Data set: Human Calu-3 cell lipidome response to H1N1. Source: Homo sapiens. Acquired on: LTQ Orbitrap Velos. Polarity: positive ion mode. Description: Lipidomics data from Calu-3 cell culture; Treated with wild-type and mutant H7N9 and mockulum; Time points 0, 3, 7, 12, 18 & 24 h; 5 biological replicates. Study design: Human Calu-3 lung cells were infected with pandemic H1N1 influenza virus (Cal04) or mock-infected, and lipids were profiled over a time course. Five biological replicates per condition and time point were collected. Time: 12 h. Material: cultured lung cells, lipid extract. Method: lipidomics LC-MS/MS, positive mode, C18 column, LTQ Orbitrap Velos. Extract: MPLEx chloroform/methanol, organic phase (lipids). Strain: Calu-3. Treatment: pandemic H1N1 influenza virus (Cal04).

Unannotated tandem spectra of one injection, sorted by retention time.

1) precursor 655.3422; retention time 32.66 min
data <- data.frame(masses = c(117.0100, 189.0309, 241.0627, 245.0938, 246.0969, 323.1763, 324.1813, 353.1871, 354.1906, 355.1935, 362.0994, 384.2021, 385.2046, 391.1076, 392.1099, 393.1119, 418.1632, 419.1646, 447.1685, 448.1721, 449.1748, 655.3406),
  heights = c(835, 210, 186, 395, 363, 184, 186, 324, 579, 415, 177, 329, 266, 295, 459, 383, 201, 180, 328, 808, 1000, 954))

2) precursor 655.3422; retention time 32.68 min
data <- data.frame(masses = c(323.2228, 353.2623, 354.3048, 355.2212, 383.2943, 384.2375, 391.1785, 392.1342, 393.1928, 402.1588, 417.3674, 418.2149, 419.3203, 447.1620, 448.1349, 449.1943, 570.0029, 598.3104, 599.2867, 625.4156, 637.1272, 638.1414),
  heights = c(18, 58, 71, 40, 39, 48, 136, 185, 146, 26, 32, 22, 31, 282, 847, 1000, 33, 23, 116, 54, 37, 24))

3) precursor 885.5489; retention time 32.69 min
data <- data.frame(masses = c(92.9012, 117.0668, 125.0006, 184.0732, 185.0764, 200.7730, 201.1597, 243.2133, 283.2615, 285.2203, 311.1109, 341.2481, 341.3047, 378.1279, 492.8704, 497.7666, 678.7136, 798.5079),
  heights = c(40, 44, 69, 1000, 129, 40, 36, 52, 44, 154, 41, 93, 108, 45, 46, 45, 44, 68))

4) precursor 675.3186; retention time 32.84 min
data <- data.frame(masses = c(104.1079, 124.9994, 165.0308, 184.0730, 185.0767, 205.7638, 205.8632, 233.0457, 323.1386, 353.1875, 435.9488, 441.8419, 507.1483, 535.1434, 563.2131, 675.3173),
  heights = c(11, 29, 102, 730, 106, 9, 9, 9, 76, 103, 10, 10, 14, 9, 21, 1000))

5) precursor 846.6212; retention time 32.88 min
data <- data.frame(masses = c(184.1245, 185.0619, 464.5060, 564.4937, 608.8638, 660.7839, 661.7220, 679.2727, 748.3296, 748.9584, 755.3744, 758.2866, 759.5381, 761.5302, 783.7657, 787.5912, 790.3507, 801.5359, 802.3113, 803.2841, 828.5890, 830.4171),
  heights = c(89, 93, 84, 85, 84, 133, 1000, 76, 77, 78, 80, 110, 236, 224, 80, 963, 79, 85, 96, 185, 588, 88))

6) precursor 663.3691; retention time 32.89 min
data <- data.frame(masses = c(90.0195, 95.9939, 137.0858, 146.0820, 153.1073, 184.0731, 241.7719, 271.8748, 322.3958, 325.8626, 337.1905, 398.8758, 399.1459, 448.2853, 495.2655, 527.3000, 551.3270, 605.3141),
  heights = c(25, 26, 30, 26, 31, 234, 30, 29, 36, 27, 39, 26, 57, 30, 330, 149, 193, 1000))

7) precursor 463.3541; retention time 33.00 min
data <- data.frame(masses = c(96.9227, 100.8678, 109.8929, 119.9499, 124.9999, 151.1487, 184.0733, 233.9940),
  heights = c(152, 176, 169, 212, 638, 198, 1000, 228))

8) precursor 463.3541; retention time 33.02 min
data <- data.frame(masses = c(123.1029, 125.0077, 184.1692, 305.2715, 327.1913, 342.9717, 362.2859, 365.1537, 371.1557, 377.2256, 378.1098, 401.2919, 403.1927, 406.6923, 407.3183, 421.3679, 427.3226, 435.1939, 445.2867, 446.1474, 447.1059, 454.5012),
  heights = c(73, 72, 97, 129, 56, 84, 73, 56, 120, 73, 69, 153, 281, 58, 81, 101, 57, 130, 1000, 953, 133, 107))

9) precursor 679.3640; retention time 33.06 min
data <- data.frame(masses = c(354.3320, 365.1880, 424.1917, 480.2622, 483.4460, 502.5836, 533.4271, 535.2525, 543.4852, 549.6271, 579.3688, 592.3110, 594.0552, 607.0942, 619.7086, 621.3649, 623.3721, 651.7540, 660.5467, 661.6152, 662.5045, 670.5380),
  heights = c(111, 88, 78, 73, 94, 77, 92, 207, 98, 78, 73, 196, 222, 89, 190, 1000, 88, 207, 120, 638, 717, 73))

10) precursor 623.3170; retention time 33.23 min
data <- data.frame(masses = c(215.1390, 241.1248, 242.1500, 243.2180, 271.1654, 272.2252, 273.1783, 279.1149, 280.1327, 335.1550, 336.1415, 337.1558, 378.1683, 433.1804, 434.1274, 435.1714, 454.1836, 455.1093, 510.2246, 511.2180, 566.2224, 567.2781),
  heights = c(28, 31, 42, 32, 54, 62, 44, 38, 29, 50, 88, 81, 24, 46, 161, 164, 34, 36, 161, 308, 230, 1000))

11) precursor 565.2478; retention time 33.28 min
data <- data.frame(masses = c(159.0336, 215.0942, 241.1649, 243.2087, 271.1923, 279.1389, 335.1546, 377.1070, 453.1011, 509.1660, 509.8292),
  heights = c(11, 36, 37, 12, 106, 50, 198, 15, 81, 1000, 33))

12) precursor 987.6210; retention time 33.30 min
data <- data.frame(masses = c(215.0867, 367.4377, 522.4216, 643.2822, 644.1216, 816.7996, 831.3909, 842.8170, 849.5240, 859.3293, 867.6681, 873.7036, 874.6173, 878.6130, 902.2601, 924.0498, 925.8948, 928.0239, 943.3246, 951.5371, 969.1703, 969.9435),
  heights = c(40, 61, 28, 1000, 94, 31, 28, 23, 43, 24, 57, 49, 41, 31, 35, 30, 42, 28, 25, 86, 50, 124))

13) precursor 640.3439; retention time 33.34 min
data <- data.frame(masses = c(231.1783, 272.2581, 284.0960, 311.1534, 332.2361, 367.2620, 388.1208, 408.9781, 412.1778, 518.3239, 522.1444, 555.6865, 556.5117, 584.2649, 597.4790, 621.6343, 622.6927, 623.4522),
  heights = c(11, 25, 27, 32, 17, 23, 46, 17, 14, 36, 33, 16, 15, 87, 30, 15, 38, 1000))

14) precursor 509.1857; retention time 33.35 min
data <- data.frame(masses = c(222.9925, 241.0115, 279.0680, 297.0880, 397.0527, 453.1120),
  heights = c(116, 12, 79, 16, 48, 1000))

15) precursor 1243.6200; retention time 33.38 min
data <- data.frame(masses = c(388.9249, 435.9302, 509.3156, 510.0945, 511.2887, 621.3313, 622.3287, 623.4268, 644.5081, 759.4495, 1163.4224),
  heights = c(30, 16, 31, 13, 59, 464, 1000, 474, 26, 36, 13))

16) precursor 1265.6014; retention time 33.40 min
data <- data.frame(masses = c(643.2616, 644.3042, 645.3926, 646.3217, 1045.4752, 1116.0182, 1160.5636, 1206.2747, 1232.5454),
  heights = c(662, 1000, 592, 39, 10, 11, 12, 11, 19))

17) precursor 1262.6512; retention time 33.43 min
data <- data.frame(masses = c(667.4968, 745.6978, 872.6829, 924.7593, 951.8680, 995.4824, 1057.6215, 1202.0549, 1237.2528),
  heights = c(114, 96, 63, 68, 1000, 142, 223, 190, 328))

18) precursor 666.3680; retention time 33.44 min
data <- data.frame(masses = c(147.1169, 159.0806, 193.0410, 213.1635, 215.1424, 223.0516, 239.0468, 241.0620, 243.1728, 244.9973, 271.2057, 279.1144, 297.1249, 321.0286, 335.1768, 377.0910, 397.0601, 433.1537, 453.1227, 509.1849, 565.2469, 621.3098),
  heights = c(39, 30, 24, 25, 72, 222, 17, 32, 19, 21, 109, 230, 23, 25, 85, 49, 45, 336, 250, 477, 58, 1000))

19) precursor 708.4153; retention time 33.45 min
data <- data.frame(masses = c(180.8099, 181.1926, 184.0733, 185.0768, 254.8719, 509.1818, 533.8723, 621.3079),
  heights = c(54, 57, 1000, 101, 59, 215, 50, 321))

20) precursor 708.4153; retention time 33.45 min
data <- data.frame(masses = c(184.1135, 185.0441, 205.1929, 283.1180, 293.2899, 313.7806, 314.8899, 409.3150, 451.4447, 481.2866, 502.2866, 505.4628, 555.7998, 579.0428, 620.5751, 621.4205, 647.4681, 648.4581, 663.7314, 681.7908, 690.3622, 703.3081),
  heights = c(289, 113, 92, 51, 104, 185, 30, 63, 164, 120, 135, 124, 56, 149, 113, 1000, 91, 93, 94, 161, 576, 66))

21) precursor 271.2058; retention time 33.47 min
data <- data.frame(masses = c(115.9026, 116.9528, 159.1120, 187.1872, 201.0502, 215.0966, 216.2721, 241.0361),
  heights = c(49, 31, 829, 118, 46, 1000, 54, 130))

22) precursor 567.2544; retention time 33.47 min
data <- data.frame(masses = c(159.0801, 160.0837, 215.1430, 216.1460, 217.1496, 223.0516, 224.0551, 225.0569, 271.2062, 272.2097, 273.2131, 279.1143, 280.1182, 281.1194, 337.1828, 378.0943, 379.0963, 454.1257, 455.1282, 510.1883, 511.1910, 567.2538),
  heights = c(60, 58, 155, 206, 85, 279, 234, 88, 141, 189, 217, 221, 203, 151, 80, 171, 105, 189, 383, 210, 786, 1000))

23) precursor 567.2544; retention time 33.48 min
data <- data.frame(masses = c(215.0840, 216.1701, 217.0977, 242.2343, 243.2185, 271.1723, 272.2028, 273.2040, 279.0550, 280.1983, 281.1690, 335.2225, 336.2389, 337.1794, 377.2014, 378.1351, 379.1605, 454.1541, 455.1513, 509.1642, 510.2413, 511.2026),
  heights = c(17, 29, 15, 14, 15, 41, 47, 51, 36, 23, 24, 47, 98, 96, 15, 18, 17, 34, 77, 26, 266, 1000))

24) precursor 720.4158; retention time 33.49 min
data <- data.frame(masses = c(184.0528, 254.0463, 325.1908, 373.2305, 381.2034, 382.9612, 401.0417, 497.4867, 515.0353, 569.1843, 621.5427, 635.2052, 659.5364, 660.4043, 661.5396, 664.2520, 665.3273, 677.3387, 688.4054, 703.4227, 712.0515, 720.4135),
  heights = c(306, 78, 65, 62, 88, 54, 99, 78, 88, 100, 273, 120, 66, 202, 134, 63, 69, 66, 89, 80, 72, 1000))

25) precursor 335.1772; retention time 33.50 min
data <- data.frame(masses = c(193.1080, 197.1860, 199.1598, 205.0400, 213.1791, 215.0811, 216.0780, 223.0551, 231.2126, 243.1602, 249.1042, 253.2762, 255.2088, 269.1939, 271.1880, 277.1800, 279.0947, 279.9930, 281.1633, 283.1104, 305.0684, 335.1781),
  heights = c(23, 31, 13, 39, 68, 93, 13, 211, 24, 413, 11, 22, 12, 18, 404, 151, 1000, 14, 82, 11, 61, 555))

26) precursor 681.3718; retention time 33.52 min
data <- data.frame(masses = c(262.1196, 263.1655, 304.9770, 327.0656, 437.5363, 441.3290, 501.6827, 506.9315, 519.1144, 523.5782, 550.9610, 591.5723, 621.3884, 622.3829, 664.7527),
  heights = c(83, 59, 13, 81, 32, 52, 82, 53, 22, 58, 120, 53, 1000, 101, 18))

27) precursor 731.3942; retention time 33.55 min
data <- data.frame(masses = c(254.1942, 260.1055, 477.4942, 482.6691, 533.7070, 625.1331, 643.4183, 646.2672, 657.3397, 673.3551, 674.4066, 678.0121, 713.4976),
  heights = c(465, 810, 888, 385, 528, 220, 318, 196, 161, 1000, 529, 692, 469))

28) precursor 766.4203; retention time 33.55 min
data <- data.frame(masses = c(126.9568, 128.1071, 146.1177, 184.0731, 223.0502, 241.9655, 245.8121, 444.5404, 485.9322, 509.1707, 566.3931, 668.4702, 678.3125),
  heights = c(20, 1000, 518, 541, 25, 23, 19, 22, 21, 61, 26, 162, 19))

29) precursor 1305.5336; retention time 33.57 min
data <- data.frame(masses = c(629.1709, 668.2007, 669.1991, 683.2310, 684.2341, 685.2307, 1298.3981, 1305.5366),
  heights = c(16, 12, 51, 147, 257, 1000, 12, 28))

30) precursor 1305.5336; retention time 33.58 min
data <- data.frame(masses = c(669.2774, 683.2875, 684.2755, 685.2140, 686.1149, 1037.5137),
  heights = c(44, 159, 258, 1000, 21, 19))

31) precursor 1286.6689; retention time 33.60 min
data <- data.frame(masses = c(348.3658, 536.6545, 550.2021, 665.1064, 721.2778, 864.3361, 868.8843, 936.8643, 944.5623, 957.3159, 964.4664, 974.3656, 1004.6179, 1026.6693, 1072.0149, 1081.3750, 1138.8076, 1168.4584, 1248.3075, 1268.3877, 1269.2192, 1275.3942),
  heights = c(300, 674, 175, 433, 197, 218, 217, 172, 585, 352, 593, 387, 637, 1000, 200, 304, 215, 224, 568, 541, 227, 412))

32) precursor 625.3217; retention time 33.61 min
data <- data.frame(masses = c(147.1167, 148.1202, 149.1234, 190.1674, 244.9978, 246.0001, 247.0021, 297.1138, 298.1164, 323.0322, 324.0349, 379.0972, 380.0995, 381.1005, 434.1573, 435.1595, 436.1619, 437.1647, 453.1011, 456.1331, 569.2563, 625.3221),
  heights = c(28, 25, 12, 8, 10, 8, 23, 8, 7, 7, 7, 21, 25, 12, 29, 101, 177, 127, 9, 7, 9, 1000))

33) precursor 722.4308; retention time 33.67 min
data <- data.frame(masses = c(183.9883, 184.9312, 194.1288, 269.2766, 429.5178, 436.1364, 453.1446, 478.4175, 496.4076, 499.2909, 517.0686, 517.8278, 522.1334, 578.5475, 599.7643, 623.7183, 640.1492, 649.2761, 685.4449, 704.4651, 705.6698, 715.6294),
  heights = c(111, 54, 37, 68, 36, 57, 82, 92, 1000, 34, 56, 91, 62, 76, 57, 65, 26, 43, 112, 58, 312, 96))

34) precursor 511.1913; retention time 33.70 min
data <- data.frame(masses = c(143.0863, 175.0150, 176.0187, 205.0417, 223.0516, 224.0551, 225.0572, 241.0629, 242.0658, 243.0667, 279.1145, 280.1179, 281.1202, 297.1240, 298.1289, 299.1305, 398.0634, 399.0657, 453.1233, 454.1257, 455.1287, 511.1908),
  heights = c(14, 20, 16, 10, 493, 506, 305, 70, 68, 44, 95, 125, 110, 33, 48, 51, 69, 141, 13, 172, 659, 1000))

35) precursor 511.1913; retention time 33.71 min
data <- data.frame(masses = c(222.9849, 224.0219, 225.0410, 279.0510, 280.0832, 281.0347, 398.0244, 399.0574, 453.1457, 454.1525, 455.1433),
  heights = c(62, 64, 35, 30, 38, 38, 18, 33, 14, 249, 1000))

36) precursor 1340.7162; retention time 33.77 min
data <- data.frame(masses = c(380.1250, 549.5424, 581.1855, 648.9926, 659.5789, 719.2747, 720.3796, 721.1085, 853.0601, 895.3793, 992.9742, 1018.7400, 1135.2917, 1181.7581, 1294.0636, 1297.6185, 1299.0793, 1304.6616, 1306.5060, 1309.2524, 1322.2878, 1323.1635),
  heights = c(21, 23, 23, 21, 38, 1000, 995, 114, 41, 25, 27, 29, 58, 28, 33, 38, 23, 130, 29, 30, 34, 51))

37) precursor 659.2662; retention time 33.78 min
data <- data.frame(masses = c(95.0860, 116.0095, 176.1126, 184.0726, 284.2030, 429.7469, 433.9098, 509.1610, 572.3964),
  heights = c(653, 259, 254, 1000, 257, 305, 248, 359, 301))

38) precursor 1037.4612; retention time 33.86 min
data <- data.frame(masses = c(329.2799, 390.1429, 417.2655, 621.4832, 644.4918, 718.4104, 809.4066, 822.1871, 856.4944, 917.4349, 952.5741, 957.0460, 975.3042, 993.2469, 1000.6919, 1001.5164, 1002.4208, 1010.3840, 1019.3314, 1020.0895, 1020.9741, 1021.8831),
  heights = c(275, 459, 773, 459, 375, 270, 354, 266, 479, 805, 689, 434, 334, 448, 388, 618, 342, 391, 1000, 400, 270, 398))

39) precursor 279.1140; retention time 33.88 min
data <- data.frame(masses = c(149.0263, 159.1783, 167.0191, 192.9027, 205.1839, 215.2091, 223.0718, 237.2161, 261.1899),
  heights = c(215, 95, 367, 127, 199, 1000, 650, 177, 307))

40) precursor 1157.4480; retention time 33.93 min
data <- data.frame(masses = c(112.0376, 125.9745, 135.9548, 158.9157, 256.9255, 353.1625, 453.1058, 461.8447, 481.0783, 549.6824, 559.6072, 669.1990, 683.2291, 684.2322, 685.2304, 857.1299, 1101.3813),
  heights = c(14, 15, 12, 15, 12, 16, 13, 14, 88, 13, 14, 35, 74, 193, 1000, 16, 216))

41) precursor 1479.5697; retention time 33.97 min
data <- data.frame(masses = c(630.8845, 718.4761, 745.7019, 774.8739, 875.7505, 1033.8798, 1237.0248, 1270.2477, 1292.9218, 1298.7543, 1310.3376, 1359.8221, 1384.5271, 1392.8107, 1405.6017, 1407.5148, 1418.8950, 1443.4111, 1450.9557, 1462.1074, 1473.0078, 1476.4277),
  heights = c(411, 389, 172, 176, 350, 320, 262, 385, 258, 201, 481, 186, 215, 248, 252, 219, 532, 1000, 295, 444, 365, 356))

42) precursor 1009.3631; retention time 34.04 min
data <- data.frame(masses = c(896.3599, 897.2582, 951.3368, 952.3513, 953.2976, 954.3755),
  heights = c(20, 222, 12, 114, 1000, 22))

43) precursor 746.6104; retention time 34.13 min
data <- data.frame(masses = c(184.0050, 185.0330, 482.4189, 522.4360, 547.2592, 563.7321, 592.5802, 643.4722, 644.2538, 649.6725, 661.3646, 686.1838, 687.4819, 688.6919, 690.1390, 701.8376, 703.6608, 710.3412, 718.9061, 728.4760, 729.6307, 744.3826),
  heights = c(1000, 32, 23, 20, 85, 35, 19, 19, 16, 20, 51, 17, 33, 39, 39, 17, 67, 30, 19, 195, 69, 17))

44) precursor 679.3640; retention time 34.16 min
data <- data.frame(masses = c(184.1404, 265.2402, 336.6677, 379.3481, 405.1838, 409.2946, 523.1321, 531.9303, 561.5410, 566.9115, 616.0774, 618.8493, 619.5134, 623.4497, 626.8501, 637.3923, 647.4435, 652.5002, 653.3102, 661.2815, 662.4144, 663.3138),
  heights = c(183, 53, 66, 62, 93, 56, 135, 105, 62, 353, 78, 266, 257, 134, 91, 75, 119, 169, 50, 1000, 417, 114))

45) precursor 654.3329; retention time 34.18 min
data <- data.frame(masses = c(229.9975, 230.8238, 285.0769, 296.1036, 298.1831, 323.3734, 360.1727, 375.4143, 465.3527, 479.3360, 480.4632, 518.2902, 520.1287, 551.4371, 567.3474, 570.1474, 595.3253, 598.3244, 599.3763, 610.0501, 611.3526, 636.7013),
  heights = c(545, 319, 903, 669, 578, 347, 475, 526, 370, 688, 353, 424, 975, 602, 638, 1000, 608, 361, 321, 647, 376, 580))

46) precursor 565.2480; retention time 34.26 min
data <- data.frame(masses = c(215.1459, 241.1993, 243.2245, 271.1770, 279.0912, 335.1636, 364.2975, 365.3396, 371.1208, 423.4623, 424.3722, 453.1422, 504.4111, 505.4418, 507.4153, 509.2119, 546.6397, 547.4221, 548.4380),
  heights = c(38, 39, 10, 97, 41, 155, 35, 23, 25, 10, 72, 61, 22, 10, 11, 1000, 67, 300, 49))

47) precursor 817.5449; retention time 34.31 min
data <- data.frame(masses = c(120.9662, 124.9373, 129.0534, 136.8710, 144.0846, 163.1116, 184.0729, 185.0771, 219.1741, 228.9394, 283.0160, 307.9911, 337.2733, 339.2909, 359.1826, 389.1739, 480.5522, 481.2228, 522.6993, 576.2648, 717.7314, 763.9872),
  heights = c(273, 114, 62, 56, 56, 196, 1000, 114, 881, 56, 93, 60, 95, 146, 71, 62, 66, 102, 59, 60, 63, 66))

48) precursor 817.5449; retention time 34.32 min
data <- data.frame(masses = c(219.1242, 431.2735, 457.3168, 459.2661, 461.2608, 463.3246, 479.2469, 481.2099, 507.3577, 576.3240, 632.2828, 633.1003, 688.3645, 719.4916, 724.4662, 757.8022, 758.5916, 771.7352, 781.6578, 798.6710, 799.5304, 800.6685),
  heights = c(83, 74, 107, 256, 49, 56, 199, 191, 87, 552, 1000, 32, 129, 50, 42, 36, 44, 43, 53, 41, 124, 38))

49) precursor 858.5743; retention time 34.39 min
data <- data.frame(masses = c(184.0250, 458.1488, 482.2196, 531.5525, 597.8923, 598.6041, 606.6094, 673.6410, 675.5071, 719.1310, 722.5436, 738.4702, 756.8094, 771.5433, 772.4216, 798.4542, 799.6525, 802.6979, 830.6029, 839.8218, 840.5620, 841.6201),
  heights = c(1000, 163, 120, 126, 278, 315, 177, 565, 258, 130, 128, 321, 316, 921, 275, 179, 454, 175, 133, 391, 459, 439))

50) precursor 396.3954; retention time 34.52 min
data <- data.frame(masses = c(95.0860, 106.8848, 109.1010, 118.9690, 125.0827, 132.8781, 141.0107, 141.0701, 143.0851, 147.0205, 159.0804, 175.0152, 195.0569, 205.0409, 210.7758, 211.0524, 223.0515, 227.7894, 239.0461, 241.0621, 303.0219, 310.7391),
  heights = c(21, 17, 34, 14, 13, 14, 14, 38, 30, 45, 129, 70, 31, 56, 17, 18, 1000, 15, 32, 318, 18, 15))

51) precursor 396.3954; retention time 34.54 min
data <- data.frame(masses = c(149.0293, 183.0151, 223.0800, 228.2094, 233.1879, 239.0609, 241.0025, 277.2364, 283.8552, 284.8529, 300.0795, 336.1234, 338.2666, 341.3996, 350.2841, 351.2880, 354.2318, 360.1693, 369.2531, 378.3158, 379.3689, 390.0084),
  heights = c(50, 179, 1000, 104, 50, 174, 69, 143, 52, 81, 108, 156, 89, 100, 90, 164, 88, 82, 49, 635, 214, 58))

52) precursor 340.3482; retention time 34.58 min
data <- data.frame(masses = c(150.1258, 164.1226, 185.1297, 199.1840, 200.1390, 213.2242, 214.1343, 228.1663, 241.2531, 242.2188, 255.2207, 256.2269, 269.2270, 270.2386, 283.3185, 284.2884, 298.2914, 303.2736, 304.2975, 305.2885, 322.3910, 323.2968),
  heights = c(12, 13, 12, 12, 13, 18, 15, 13, 16, 19, 20, 23, 14, 22, 13, 25, 13, 33, 28, 448, 70, 1000))

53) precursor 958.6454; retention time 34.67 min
data <- data.frame(masses = c(573.4243, 590.4463, 621.2969, 647.3074, 797.5089, 808.2841, 815.5607, 816.7493, 838.3901, 839.4883, 860.4948, 871.5767, 872.6421, 873.5911, 898.5160, 901.5261, 914.6429, 922.5996, 927.8074, 931.6724, 940.6079, 956.4418),
  heights = c(72, 70, 1000, 94, 116, 64, 254, 78, 98, 171, 83, 91, 182, 148, 131, 65, 110, 88, 110, 105, 182, 93))

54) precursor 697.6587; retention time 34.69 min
data <- data.frame(masses = c(413.3578, 451.3891, 469.5700, 475.3442, 510.5948, 518.4228, 536.4384, 561.6877, 573.4976, 577.6447, 599.5582, 608.4355, 612.6099, 636.3132, 638.4240, 639.4693, 641.2980, 651.9227, 653.4651, 655.4647, 679.5980, 680.4994),
  heights = c(84, 121, 76, 103, 84, 163, 125, 90, 110, 258, 1000, 81, 77, 105, 89, 166, 121, 122, 177, 132, 428, 216))

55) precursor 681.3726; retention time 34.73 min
data <- data.frame(masses = c(253.2234, 311.2330, 343.0882, 347.1507, 351.2325, 355.3491, 361.1428, 423.2305, 533.5172, 548.8527, 557.6340, 581.1463, 583.4298, 584.3121, 596.3008, 618.1967, 621.6672, 622.5240, 635.8683, 639.8455, 662.8055, 663.5357),
  heights = c(233, 205, 218, 202, 219, 156, 172, 161, 193, 156, 441, 180, 231, 170, 222, 183, 166, 163, 224, 207, 1000, 602))

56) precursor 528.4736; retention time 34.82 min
data <- data.frame(masses = c(243.1936, 295.2628, 311.3622, 352.9099, 359.3836, 366.1754, 387.3198, 394.0521, 408.2915, 441.3156, 443.2019, 455.3147, 468.2306, 470.2460, 483.8145, 486.3452, 492.3105, 493.3416, 500.4766, 510.4146, 511.4592, 514.0438),
  heights = c(74, 78, 101, 114, 70, 71, 144, 65, 66, 113, 262, 66, 320, 323, 120, 79, 113, 149, 104, 793, 1000, 107))

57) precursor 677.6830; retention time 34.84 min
data <- data.frame(masses = c(138.1114, 167.0192, 179.8619, 184.0727, 197.9526, 277.2542, 304.7033, 459.6806, 464.0211, 511.3583, 647.1918, 669.1190),
  heights = c(61, 70, 52, 1000, 68, 60, 60, 71, 53, 55, 51, 60))

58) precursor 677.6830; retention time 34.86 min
data <- data.frame(masses = c(339.8086, 351.2098, 370.2551, 390.3897, 459.4983, 461.2563, 466.4546, 534.8499, 551.4182, 579.5716, 589.3213, 592.3121, 615.9521, 617.4203, 619.4354, 621.3199, 631.2455, 641.3733, 649.1590, 659.6572, 660.5287, 671.0167),
  heights = c(210, 190, 224, 173, 166, 232, 201, 176, 191, 180, 385, 218, 224, 277, 199, 425, 166, 362, 216, 1000, 187, 171))

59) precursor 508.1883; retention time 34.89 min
data <- data.frame(masses = c(237.0384, 311.0836, 354.4103, 449.9815, 459.1176, 490.3503),
  heights = c(279, 29, 65, 33, 1000, 173))

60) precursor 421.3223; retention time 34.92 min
data <- data.frame(masses = c(127.0885, 128.1011, 142.1250, 154.9119, 164.8729, 193.1320, 235.2068, 275.0477, 276.0268, 277.1249, 290.2055, 291.1527, 293.1028, 295.1581, 308.0862, 309.0157, 336.1827, 361.1932, 365.2097, 379.1602, 403.3110, 404.1786),
  heights = c(227, 206, 77, 108, 68, 86, 67, 242, 311, 666, 136, 137, 83, 117, 64, 91, 93, 230, 78, 287, 1000, 295))

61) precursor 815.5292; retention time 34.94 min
data <- data.frame(masses = c(184.0351, 433.2682, 459.2155, 460.2416, 461.2503, 463.2894, 464.2870, 477.2256, 478.3177, 481.2744, 595.3719, 597.3481, 658.6127, 686.3715, 695.3618, 727.6832, 728.6208, 755.3512, 779.5618, 797.5310, 798.5728, 806.4948),
  heights = c(138, 40, 1000, 143, 115, 923, 180, 144, 57, 59, 51, 50, 47, 42, 59, 42, 46, 91, 49, 256, 106, 79))

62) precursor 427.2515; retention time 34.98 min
data <- data.frame(masses = c(111.0461, 128.9666, 164.9824, 178.9677, 195.0672, 247.0148, 261.0156, 262.1095, 263.1107, 269.1409, 277.0201, 287.1809, 315.2261, 329.0853, 343.2040, 345.0338, 347.1620, 367.1497, 409.1672, 410.3920, 411.2943, 427.2538),
  heights = c(24, 136, 23, 343, 23, 512, 593, 21, 28, 1000, 18, 214, 31, 686, 32, 46, 26, 29, 98, 42, 22, 554))

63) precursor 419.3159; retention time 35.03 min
data <- data.frame(masses = c(85.0959, 113.0821, 127.0806, 141.1447, 149.0273, 261.0569, 273.9156, 275.1048, 279.1052, 288.3390, 289.1803, 293.1572, 307.1198),
  heights = c(119, 91, 497, 121, 48, 177, 33, 1000, 47, 27, 187, 176, 36))
